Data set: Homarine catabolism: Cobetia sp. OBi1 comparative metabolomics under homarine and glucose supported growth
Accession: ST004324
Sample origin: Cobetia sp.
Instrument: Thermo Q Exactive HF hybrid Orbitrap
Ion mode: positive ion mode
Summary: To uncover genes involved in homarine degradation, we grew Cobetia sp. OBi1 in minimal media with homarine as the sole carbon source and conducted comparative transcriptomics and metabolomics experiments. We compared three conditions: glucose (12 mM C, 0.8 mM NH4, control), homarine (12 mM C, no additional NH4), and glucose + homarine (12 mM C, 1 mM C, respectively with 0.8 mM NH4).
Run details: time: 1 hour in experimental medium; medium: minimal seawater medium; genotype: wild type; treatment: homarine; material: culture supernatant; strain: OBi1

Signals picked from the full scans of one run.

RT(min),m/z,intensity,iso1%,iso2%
7.11,109.077,8.4e4,-,-
7.12,324.077,1.0e5,-,-
7.14,89.108,1.5e5,-,-
7.17,450.194,1.4e5,-,-
7.17,290.269,1.2e5,-,-
7.18,92.050,7.8e4,-,-
7.20,146.981,2.1e5,-,-
7.21,262.092,1.5e5,-,-
7.21,240.104,1.3e5,-,-
7.24,138.205,1.1e5,-,-
7.26,239.065,2.0e5,-,-
7.26,91.042,1.5e5,-,-
7.26,96.056,1.5e5,-,-
7.27,125.071,1.6e5,-,-
7.29,276.107,1.4e5,-,-
7.30,227.388,1.9e5,-,-
7.30,202.098,1.8e5,-,-
7.32,300.159,1.6e5,-,-
7.32,137.904,1.5e5,-,-
7.32,140.056,1.4e5,-,-
7.32,131.118,1.4e5,-,-
7.33,225.208,1.8e5,-,-
7.33,291.098,1.6e5,-,-
7.33,138.011,1.5e5,-,-
7.35,101.072,1.2e5,-,-
7.35,87.093,1.1e5,-,-
7.36,313.144,1.1e5,-,-
7.38,472.177,1.2e5,-,-
7.39,119.069,1.7e5,-,-
7.41,283.070,1.7e5,-,-
7.41,163.050,1.4e5,-,-
7.42,138.176,2.1e5,-,-
7.44,60.058,1.4e5,-,-
7.44,98.072,1.3e5,-,-
7.44,92.050,1.1e5,-,-
7.44,90.092,8.9e4,-,-
7.45,94.046,1.8e5,-,-
7.45,312.041,7.5e4,-,-
7.47,137.047,1.4e5,-,-
7.47,185.108,1.2e5,-,-
